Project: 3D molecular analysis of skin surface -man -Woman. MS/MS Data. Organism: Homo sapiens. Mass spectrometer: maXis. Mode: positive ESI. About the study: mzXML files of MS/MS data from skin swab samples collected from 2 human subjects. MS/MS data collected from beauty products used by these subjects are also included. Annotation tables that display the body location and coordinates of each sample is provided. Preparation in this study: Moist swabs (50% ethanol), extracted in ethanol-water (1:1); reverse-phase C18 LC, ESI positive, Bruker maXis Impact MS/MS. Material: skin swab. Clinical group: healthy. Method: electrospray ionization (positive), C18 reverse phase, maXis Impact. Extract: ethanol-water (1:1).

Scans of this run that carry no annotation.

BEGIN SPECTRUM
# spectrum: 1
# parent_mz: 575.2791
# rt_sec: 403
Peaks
m/z 105.0679 I 9
m/z 173.1461 I 9
m/z 175.9994 I 9
m/z 239.0874 I 13
m/z 255.2288 I 12
m/z 287.1432 I 13
m/z 295.2145 I 9
m/z 301.1257 I 9
m/z 404.6983 I 9
m/z 469.0738 I 9
m/z 501.9339 I 9
m/z 554.6682 I 10
m/z 573.3383 I 12
m/z 575.2829 I 100
END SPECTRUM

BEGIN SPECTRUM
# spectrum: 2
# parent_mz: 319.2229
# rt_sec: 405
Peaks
m/z 227.1253 I 16
m/z 259.1415 I 5
m/z 279.2305 I 12
m/z 281.9042 I 9
m/z 316.3188 I 7
m/z 317.1760 I 9
m/z 317.2115 I 9
m/z 319.2247 I 100
END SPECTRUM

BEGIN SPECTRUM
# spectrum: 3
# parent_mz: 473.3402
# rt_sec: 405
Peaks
m/z 136.9248 I 25
m/z 146.0765 I 27
m/z 147.0814 I 28
m/z 227.1313 I 34
m/z 283.2592 I 23
m/z 319.2210 I 23
m/z 431.9064 I 25
m/z 432.7631 I 24
m/z 441.7651 I 28
m/z 457.3022 I 26
m/z 470.4059 I 29
m/z 471.2913 I 26
m/z 471.3453 I 48
m/z 473.3409 I 100
END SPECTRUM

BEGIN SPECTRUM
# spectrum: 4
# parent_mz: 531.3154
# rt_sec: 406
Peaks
m/z 179.1179 I 35
m/z 269.2180 I 27
m/z 283.1771 I 58
m/z 298.2723 I 40
m/z 301.2737 I 37
m/z 385.1912 I 28
m/z 439.7427 I 31
m/z 451.3648 I 100
m/z 452.3658 I 50
m/z 516.2989 I 35
m/z 516.7784 I 31
m/z 528.4124 I 49
m/z 529.3140 I 45
m/z 529.3801 I 45
END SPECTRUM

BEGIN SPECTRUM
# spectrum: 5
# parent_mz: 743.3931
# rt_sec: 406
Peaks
m/z 117.0677 I 27
m/z 198.1400 I 23
m/z 245.1377 I 26
m/z 315.9649 I 22
m/z 343.2476 I 27
m/z 365.1336 I 26
m/z 370.1764 I 26
m/z 483.3656 I 100
m/z 500.9302 I 26
m/z 558.8092 I 23
m/z 564.3796 I 22
m/z 567.4619 I 23
m/z 674.9111 I 37
m/z 710.4464 I 28
END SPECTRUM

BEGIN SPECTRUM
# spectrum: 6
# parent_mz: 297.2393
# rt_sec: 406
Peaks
m/z 95.0851 I 39
m/z 109.1023 I 35
m/z 123.1154 I 35
m/z 139.1127 I 36
m/z 142.1273 I 40
m/z 149.0941 I 32
m/z 167.1412 I 40
m/z 183.1382 I 94
m/z 184.1418 I 35
m/z 195.1341 I 34
m/z 251.2407 I 100
m/z 276.1559 I 38
m/z 279.2338 I 38
m/z 281.0427 I 32
END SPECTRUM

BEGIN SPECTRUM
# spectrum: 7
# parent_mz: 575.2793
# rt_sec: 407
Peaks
m/z 133.0874 I 8
m/z 177.1338 I 10
m/z 195.0509 I 8
m/z 213.0430 I 8
m/z 257.2491 I 14
m/z 321.1694 I 8
m/z 327.2025 I 16
m/z 384.3716 I 8
m/z 407.3368 I 8
m/z 451.3083 I 8
m/z 495.3882 I 44
m/z 496.3984 I 13
m/z 557.3568 I 8
m/z 575.2831 I 100
END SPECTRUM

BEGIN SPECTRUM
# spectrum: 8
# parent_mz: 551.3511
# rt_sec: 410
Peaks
m/z 177.1128 I 6
m/z 214.1137 I 6
m/z 254.1425 I 6
m/z 298.1629 I 6
m/z 303.1462 I 6
m/z 452.7942 I 6
m/z 465.2444 I 11
m/z 466.2552 I 9
m/z 467.6999 I 6
m/z 527.3387 I 6
m/z 544.1810 I 6
m/z 545.8615 I 6
m/z 546.3560 I 6
m/z 551.3543 I 100
END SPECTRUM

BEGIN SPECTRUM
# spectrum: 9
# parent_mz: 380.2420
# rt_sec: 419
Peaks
m/z 189.0468 I 16
m/z 270.0128 I 17
m/z 285.1590 I 16
m/z 296.1867 I 16
m/z 296.6768 I 16
m/z 341.2128 I 41
m/z 342.2232 I 18
m/z 359.2227 I 56
m/z 360.2256 I 25
m/z 377.2289 I 18
m/z 377.3419 I 17
m/z 377.7343 I 17
m/z 378.3369 I 17
m/z 380.2468 I 100
END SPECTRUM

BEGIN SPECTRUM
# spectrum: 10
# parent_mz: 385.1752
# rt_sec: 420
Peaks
m/z 123.0935 I 5
m/z 170.9792 I 5
m/z 213.8399 I 4
m/z 228.1466 I 5
m/z 275.1485 I 5
m/z 279.2309 I 6
m/z 280.2262 I 7
m/z 343.2281 I 5
m/z 343.3956 I 5
m/z 344.2119 I 5
m/z 360.2242 I 5
m/z 378.8121 I 5
m/z 382.3299 I 5
m/z 385.1785 I 100
END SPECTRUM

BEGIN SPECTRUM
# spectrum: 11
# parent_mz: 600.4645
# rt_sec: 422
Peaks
m/z 77.9036 I 21
m/z 133.0793 I 21
m/z 175.0948 I 18
m/z 262.1108 I 18
m/z 382.2248 I 24
m/z 483.4372 I 23
m/z 502.0720 I 19
m/z 563.8651 I 18
m/z 583.4458 I 54
m/z 584.4377 I 32
m/z 584.4655 I 22
m/z 597.3605 I 20
m/z 598.4673 I 20
m/z 600.4637 I 100
END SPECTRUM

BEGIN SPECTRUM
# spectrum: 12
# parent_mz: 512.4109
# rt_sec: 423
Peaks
m/z 97.9995 I 16
m/z 133.0885 I 29
m/z 177.1150 I 25
m/z 183.1069 I 17
m/z 213.2209 I 14
m/z 327.1984 I 30
m/z 328.1940 I 17
m/z 444.0062 I 16
m/z 444.1404 I 16
m/z 495.3881 I 100
m/z 496.3822 I 41
m/z 497.3577 I 17
m/z 509.4107 I 15
m/z 512.4172 I 70
END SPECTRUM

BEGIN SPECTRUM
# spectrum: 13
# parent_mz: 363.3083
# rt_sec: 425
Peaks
m/z 133.0843 I 52
m/z 177.1049 I 26
m/z 195.1223 I 45
m/z 196.1284 I 26
m/z 242.8515 I 27
m/z 281.2459 I 89
m/z 324.2016 I 28
m/z 325.1879 I 26
m/z 327.9646 I 28
m/z 356.6665 I 27
m/z 360.3703 I 41
m/z 361.3678 I 54
m/z 361.4183 I 29
m/z 363.3068 I 100
END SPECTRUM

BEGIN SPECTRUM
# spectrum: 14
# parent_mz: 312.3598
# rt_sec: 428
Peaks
m/z 75.0199 I 3
m/z 128.1435 I 3
m/z 135.0519 I 4
m/z 144.0224 I 4
m/z 170.0876 I 3
m/z 227.1645 I 5
m/z 234.2900 I 4
m/z 235.7363 I 4
m/z 237.1563 I 4
m/z 268.2720 I 4
m/z 275.2804 I 3
m/z 290.2799 I 5
m/z 296.2925 I 3
m/z 312.3617 I 100
END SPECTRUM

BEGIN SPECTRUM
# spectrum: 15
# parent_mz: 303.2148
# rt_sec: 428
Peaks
m/z 123.0426 I 39
m/z 145.0879 I 100
m/z 154.9665 I 31
m/z 155.0706 I 38
m/z 159.1468 I 42
m/z 191.1788 I 28
m/z 201.1512 I 44
m/z 202.1497 I 18
m/z 242.1477 I 23
m/z 247.2442 I 23
m/z 284.2753 I 25
m/z 289.7952 I 14
m/z 293.0638 I 32
m/z 301.2878 I 34
END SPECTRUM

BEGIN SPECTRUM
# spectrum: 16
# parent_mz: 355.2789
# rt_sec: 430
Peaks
m/z 131.0871 I 6
m/z 198.8751 I 6
m/z 243.2115 I 7
m/z 295.2900 I 6
m/z 296.2929 I 6
m/z 313.2946 I 6
m/z 313.6773 I 6
m/z 313.7055 I 6
m/z 331.3026 I 11
m/z 332.3151 I 6
m/z 352.2450 I 6
m/z 353.2489 I 7
m/z 353.3553 I 6
m/z 355.2826 I 100
END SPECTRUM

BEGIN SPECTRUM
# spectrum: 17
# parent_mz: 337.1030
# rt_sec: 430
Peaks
m/z 95.0859 I 17
m/z 181.1646 I 10
m/z 211.2085 I 12
m/z 219.2083 I 18
m/z 260.7241 I 16
m/z 293.1631 I 14
m/z 320.3002 I 10
m/z 335.0856 I 12
m/z 335.2204 I 15
m/z 335.2830 I 23
m/z 337.1032 I 100
END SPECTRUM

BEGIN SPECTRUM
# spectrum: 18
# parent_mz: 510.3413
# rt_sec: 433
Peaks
m/z 89.0574 I 5
m/z 92.9207 I 5
m/z 135.1191 I 5
m/z 244.0854 I 8
m/z 275.2475 I 5
m/z 311.2922 I 58
m/z 311.3759 I 6
m/z 312.2987 I 6
m/z 328.1987 I 4
m/z 475.3059 I 5
m/z 476.8128 I 5
m/z 507.8145 I 5
m/z 508.0568 I 6
m/z 510.3478 I 100
END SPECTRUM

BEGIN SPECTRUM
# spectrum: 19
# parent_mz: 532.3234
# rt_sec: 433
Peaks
m/z 102.0936 I 12
m/z 105.0679 I 6
m/z 109.0963 I 6
m/z 173.0833 I 6
m/z 222.0699 I 7
m/z 311.2921 I 37
m/z 311.3337 I 6
m/z 312.2993 I 7
m/z 389.8385 I 6
m/z 466.3490 I 6
m/z 509.9877 I 7
m/z 510.3023 I 6
m/z 529.3514 I 10
m/z 532.3272 I 100
END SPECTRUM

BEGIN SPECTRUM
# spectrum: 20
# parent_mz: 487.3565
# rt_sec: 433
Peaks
m/z 172.0949 I 6
m/z 219.1403 I 6
m/z 309.1392 I 7
m/z 311.2565 I 7
m/z 333.2080 I 7
m/z 385.2035 I 7
m/z 389.1903 I 6
m/z 391.9634 I 6
m/z 441.2346 I 6
m/z 453.7940 I 6
m/z 466.3705 I 7
m/z 484.2822 I 7
m/z 485.3471 I 8
m/z 487.3597 I 100
END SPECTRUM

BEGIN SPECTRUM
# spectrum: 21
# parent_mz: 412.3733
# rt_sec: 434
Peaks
m/z 91.0025 I 34
m/z 107.0862 I 32
m/z 109.1004 I 29
m/z 124.0359 I 25
m/z 135.1213 I 34
m/z 159.1167 I 26
m/z 201.1662 I 26
m/z 231.1778 I 29
m/z 311.2957 I 100
m/z 312.2950 I 52
m/z 314.3117 I 28
m/z 397.3802 I 26
m/z 405.2868 I 35
m/z 409.7631 I 26
END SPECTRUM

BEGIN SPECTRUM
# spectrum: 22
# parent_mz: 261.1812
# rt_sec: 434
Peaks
m/z 188.9809 I 100
m/z 233.1186 I 94
m/z 259.0329 I 94
m/z 261.1787 I 91
END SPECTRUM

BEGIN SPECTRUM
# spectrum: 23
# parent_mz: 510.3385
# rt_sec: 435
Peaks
m/z 88.0664 I 12
m/z 133.0883 I 15
m/z 164.0855 I 14
m/z 221.1420 I 13
m/z 226.9662 I 15
m/z 245.1920 I 13
m/z 311.2958 I 15
m/z 312.2946 I 31
m/z 315.3177 I 14
m/z 347.2191 I 14
m/z 445.0087 I 13
m/z 454.3402 I 14
m/z 508.3833 I 17
m/z 510.3433 I 100
END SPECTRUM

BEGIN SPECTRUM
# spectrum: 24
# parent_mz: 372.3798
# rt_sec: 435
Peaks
m/z 177.1176 I 19
m/z 180.8186 I 20
m/z 199.8610 I 24
m/z 217.1908 I 30
m/z 282.2851 I 21
m/z 319.3418 I 22
m/z 323.6849 I 21
m/z 354.3351 I 22
m/z 354.3761 I 70
m/z 355.2349 I 21
m/z 355.3847 I 27
m/z 360.9748 I 27
m/z 370.3003 I 28
m/z 372.3823 I 100
END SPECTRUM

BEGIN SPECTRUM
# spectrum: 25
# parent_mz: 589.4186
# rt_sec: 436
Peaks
m/z 314.8584 I 30
m/z 375.2752 I 30
m/z 386.1877 I 29
m/z 390.0971 I 47
m/z 435.2506 I 31
m/z 460.2477 I 36
m/z 501.7366 I 37
m/z 554.3154 I 39
m/z 564.0010 I 32
m/z 564.6630 I 40
m/z 579.9276 I 56
m/z 581.3135 I 32
m/z 587.2888 I 38
m/z 589.4232 I 100
END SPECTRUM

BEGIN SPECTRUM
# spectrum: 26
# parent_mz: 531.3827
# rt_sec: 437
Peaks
m/z 93.0684 I 5
m/z 153.1014 I 5
m/z 156.0983 I 5
m/z 173.1171 I 5
m/z 342.3596 I 5
m/z 345.2014 I 6
m/z 350.9008 I 6
m/z 367.8825 I 6
m/z 451.3758 I 6
m/z 471.2612 I 6
m/z 487.3789 I 8
m/z 529.3664 I 7
m/z 529.4516 I 7
m/z 531.3865 I 100
END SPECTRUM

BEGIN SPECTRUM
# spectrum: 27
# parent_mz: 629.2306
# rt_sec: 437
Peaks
m/z 205.0634 I 13
m/z 247.1596 I 13
m/z 288.1677 I 16
m/z 301.2151 I 15
m/z 373.2233 I 14
m/z 399.2191 I 12
m/z 405.3106 I 13
m/z 428.3384 I 12
m/z 471.3649 I 13
m/z 547.2720 I 12
m/z 575.3407 I 13
m/z 592.3115 I 14
m/z 626.6493 I 13
m/z 629.2370 I 100
END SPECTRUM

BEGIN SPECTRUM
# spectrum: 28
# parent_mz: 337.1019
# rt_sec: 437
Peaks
m/z 135.0634 I 15
m/z 153.8016 I 15
m/z 212.2013 I 11
m/z 213.1185 I 17
m/z 270.9189 I 11
m/z 289.2160 I 16
m/z 293.2170 I 13
m/z 305.2632 I 10
m/z 321.2906 I 16
m/z 321.3262 I 12
m/z 335.1359 I 14
m/z 335.2198 I 18
m/z 335.2487 I 13
m/z 337.1027 I 100
END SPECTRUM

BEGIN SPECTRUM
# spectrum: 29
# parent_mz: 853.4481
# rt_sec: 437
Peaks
m/z 107.0910 I 32
m/z 179.0327 I 35
m/z 312.3738 I 27
m/z 407.2925 I 27
m/z 457.3364 I 36
m/z 498.9990 I 32
m/z 712.6002 I 31
m/z 735.4135 I 27
m/z 751.5040 I 28
m/z 773.3431 I 32
m/z 773.6033 I 29
m/z 833.4586 I 26
m/z 851.5679 I 49
m/z 853.4554 I 100
END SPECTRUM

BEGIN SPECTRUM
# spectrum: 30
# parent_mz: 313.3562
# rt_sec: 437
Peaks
m/z 108.8593 I 11
m/z 123.0205 I 11
m/z 139.9363 I 12
m/z 146.8305 I 12
m/z 149.0581 I 12
m/z 151.1083 I 11
m/z 161.0860 I 10
m/z 231.2170 I 12
m/z 245.2421 I 10
m/z 249.8233 I 11
m/z 275.1895 I 21
m/z 297.2627 I 12
m/z 311.2564 I 100
m/z 313.3607 I 54
END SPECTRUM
